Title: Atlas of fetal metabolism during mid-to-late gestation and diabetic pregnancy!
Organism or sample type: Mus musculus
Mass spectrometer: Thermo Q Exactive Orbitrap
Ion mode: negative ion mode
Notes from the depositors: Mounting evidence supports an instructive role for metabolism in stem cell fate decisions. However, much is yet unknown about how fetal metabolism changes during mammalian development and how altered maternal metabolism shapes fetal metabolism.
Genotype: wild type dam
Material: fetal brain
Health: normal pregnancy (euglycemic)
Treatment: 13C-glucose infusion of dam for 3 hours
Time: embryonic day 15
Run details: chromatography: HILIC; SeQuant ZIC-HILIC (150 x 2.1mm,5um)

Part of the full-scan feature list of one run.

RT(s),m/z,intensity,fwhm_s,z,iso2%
1034,160.909,1.6e4,48,-,-
1041,354.878,8.3e4,223,-,-
1041,123.945,4.5e4,21,-,-
1041,105.934,4.3e4,14,-,-
1041,254.931,1.8e4,132,-,-
1041,196.902,1.6e4,42,-,-
1045,182.979,3.0e4,45,-,-
1048,184.934,3.3e4,52,-,-
1048,420.849,1.4e4,76,-,-
1052,194.951,1.2e5,191,-,-
1052,222.914,1.0e5,284,-,-
1052,376.860,5.8e4,100,1,20
1052,336.867,3.9e4,248,-,-
1052,342.872,2.8e4,45,-,-
1052,520.808,2.2e4,69,-,-
1052,332.872,1.7e4,42,-,-
1052,360.887,1.5e4,59,-,-
1055,180.957,7.4e4,288,1,-
1055,290.029,3.7e4,281,-,-
1055,320.890,1.9e4,107,-,-
1059,294.911,5.2e4,107,-,-
1059,276.901,3.1e4,128,-,-
1059,288.895,2.2e4,258,-,-
1062,224.915,4.0e4,311,-,-
1062,272.018,2.5e4,294,-,-
1062,143.914,2.4e4,62,-,-
1062,260.923,2.2e4,42,-,-
1062,300.903,1.5e4,69,-,-
1062,194.963,1.4e4,142,-,-
1062,542.789,1.3e4,24,-,-
1066,182.897,1.4e5,55,-,-
1066,182.935,1.3e5,48,-,-
1066,182.988,1.1e5,45,-,-
1066,246.929,8.2e4,59,-,-
1066,312.010,5.6e4,76,-,-
1066,234.944,4.9e4,59,-,-
1066,184.932,4.1e4,48,-,-
1066,262.907,3.8e4,66,-,-
1066,264.908,3.0e4,52,-,-
1066,460.842,2.7e4,52,-,-
1066,442.830,1.9e4,35,-,-
1066,548.794,1.4e4,24,-,-
1069,328.878,6.5e4,45,-,-
1069,182.930,5.7e4,69,-,-
1069,312.901,3.8e4,48,-,-
1069,182.980,3.7e4,17,-,-
1069,306.897,3.2e4,62,-,-
1069,448.836,3.1e4,31,-,-
1069,316.892,2.2e4,55,-,-
1069,323.873,1.9e4,28,-,-
1069,94.982,1.3e4,35,-,-
1073,377.982,4.4e4,38,-,-
1073,300.916,4.3e4,38,-,-
1073,182.998,3.4e4,45,-,-
1073,146.965,3.2e4,31,-,-
1073,426.854,2.8e4,38,-,-
1073,429.836,2.6e4,17,-,-
1073,288.886,2.5e4,45,-,-
1073,482.824,2.3e4,38,-,-
1073,418.865,2.2e4,27,-,-
1073,343.870,2.1e4,21,-,-
1073,355.878,2.0e4,52,-,-
1073,378.872,2.0e4,24,-,-
1076,332.900,7.0e4,38,-,-
1076,291.894,6.7e4,17,-,-
1076,394.849,5.2e4,34,-,-
1076,185.025,4.3e4,55,-,-
1076,421.849,4.0e4,13,-,-
1076,388.864,3.9e4,17,-,-
1076,306.921,3.6e4,41,-,-
1076,250.920,3.5e4,34,-,-
1076,338.884,3.1e4,14,-,-
1076,368.867,3.1e4,17,-,-
1076,370.871,3.1e4,24,-,-
1076,318.888,3.1e4,17,-,-
1076,335.882,3.0e4,21,-,-
1076,434.841,2.9e4,24,-,-
1076,352.893,2.8e4,42,-,-
1076,239.929,2.7e4,13,-,-
1076,434.855,2.2e4,14,-,-
1076,500.812,2.2e4,17,-,-
1076,454.838,2.2e4,24,-,-
1076,330.880,2.1e4,21,-,-
1076,283.906,2.1e4,23,-,-
1076,238.912,1.6e4,13,-,-
1076,94.982,1.4e4,17,-,-
1079,372.892,7.9e4,34,-,-
1079,438.864,6.5e4,20,-,-
1079,344.876,6.4e4,20,-,-
1079,356.884,6.3e4,20,-,-
1079,397.858,5.5e4,20,-,-
1079,364.872,5.4e4,17,-,-
1079,336.887,5.1e4,17,-,-
1079,311.890,5.1e4,20,-,-
1079,303.902,4.7e4,17,-,-
1079,384.875,3.6e4,27,-,-
1079,371.869,3.2e4,14,-,-
1079,436.843,2.9e4,24,-,-
1079,406.869,2.2e4,20,-,-
1083,120.971,2.0e5,478,-,-
1083,366.885,6.5e4,27,-,-
1083,373.884,5.5e4,20,-,-
1083,450.841,5.1e4,20,-,-
1083,409.866,4.4e4,24,-,-
1083,417.857,4.3e4,27,-,-
1083,101.979,4.3e4,41,-,-
1083,333.898,4.2e4,24,-,-
1083,495.834,4.0e4,24,-,-
1083,503.822,4.0e4,27,-,-
1083,515.830,3.9e4,24,-,-
1083,462.848,3.9e4,27,-,-
1083,548.815,3.8e4,24,-,-
1083,478.856,3.3e4,34,-,-
1083,346.887,3.1e4,27,-,-
1083,576.800,3.1e4,20,-,-
1083,320.902,3.0e4,27,-,-
1083,556.804,2.9e4,27,-,-
1083,424.852,2.7e4,14,-,-
1083,470.836,2.5e4,17,-,-
1083,555.810,2.4e4,17,-,-
1083,432.857,2.3e4,27,-,-
1083,94.954,2.1e4,79,-,-
1083,313.902,2.0e4,27,-,-
1083,353.887,1.8e4,13,-,-
1083,331.893,1.8e4,14,-,-
1083,661.774,1.7e4,14,-,-
1083,540.817,1.7e4,14,-,-
1083,210.079,1.4e4,24,-,-
1086,314.899,9.3e4,31,-,-
1086,452.851,5.7e4,27,-,-
1086,505.833,5.6e4,27,-,-
1086,100.973,5.5e4,17,-,-
1086,760.749,5.4e4,20,-,-
1086,419.865,4.9e4,24,-,-
1086,538.819,4.5e4,24,-,-
1086,399.869,4.3e4,27,-,-
1086,386.880,3.5e4,27,-,-
1086,558.815,3.3e4,20,-,-
1086,758.750,2.8e4,24,-,-
1086,122.960,2.6e4,27,-,-
1086,566.804,2.6e4,24,-,-
1086,611.797,2.6e4,24,-,-
1086,568.812,2.6e4,20,-,-
1086,591.801,2.4e4,24,-,-
1086,122.950,2.0e4,17,-,-
1086,127.013,1.4e4,505,-,-
1089,579.808,2.4e5,24,1,-
1089,738.754,1.5e5,21,1,-
1089,632.790,1.5e5,24,1,-
1089,183.027,1.5e5,59,-,-
1089,654.786,1.3e5,24,-,-
1089,526.826,8.3e4,24,-,-
1089,707.767,7.7e4,17,-,-
1089,601.803,7.6e4,24,-,-
1089,348.387,6.9e4,31,2,-
1089,696.775,6.5e4,21,-,-
1089,652.788,4.6e4,24,-,-
1089,343.895,4.0e4,31,-,-
1089,813.731,3.9e4,21,-,-
1089,644.783,3.8e4,17,-,-
1089,613.297,3.7e4,21,-,-
1089,855.723,3.6e4,14,-,-
1089,485.837,3.5e4,24,-,-
1089,523.818,3.5e4,20,-,-
1089,788.735,3.1e4,20,-,-
1089,188.868,3.0e4,31,-,-
1089,664.779,2.7e4,20,-,-
1089,115.000,2.5e4,61,-,-
1089,919.694,2.5e4,14,-,-
1089,91.638,2.2e4,17,-,-
1089,716.786,2.1e4,20,-,-
1089,811.759,2.0e4,14,-,-
1089,717.760,1.9e4,17,-,-
1089,608.793,1.8e4,14,-,-
1089,88.003,1.8e4,243,-,-
1093,546.823,2.0e5,31,-,-
1093,685.772,1.9e5,24,1,-
1093,134.984,1.6e5,41,-,-
1093,771.741,1.5e5,21,1,-
1093,484.849,1.4e5,31,-,-
1093,368.383,1.1e5,21,2,-
1093,453.849,1.0e5,24,-,-
1093,123.002,9.7e4,17,-,-
1093,791.737,9.2e4,21,-,-
1093,908.705,9.2e4,24,-,-
1093,401.369,9.1e4,27,-,-
1093,802.738,8.3e4,21,-,-
1093,160.963,7.3e4,38,-,-
1093,877.705,7.2e4,21,1,-
1093,844.719,7.1e4,21,-,-
1093,789.401,7.0e4,17,-,-
1093,749.759,5.5e4,17,-,-
1093,754.081,5.5e4,17,-,-
1093,897.703,5.5e4,21,-,-
1093,732.090,5.3e4,17,-,-
1093,767.411,5.2e4,14,-,-
1093,983.669,4.9e4,21,-,-
1093,590.813,4.7e4,24,-,-
1093,189.006,4.4e4,24,-,-
1093,580.310,4.4e4,14,2,-
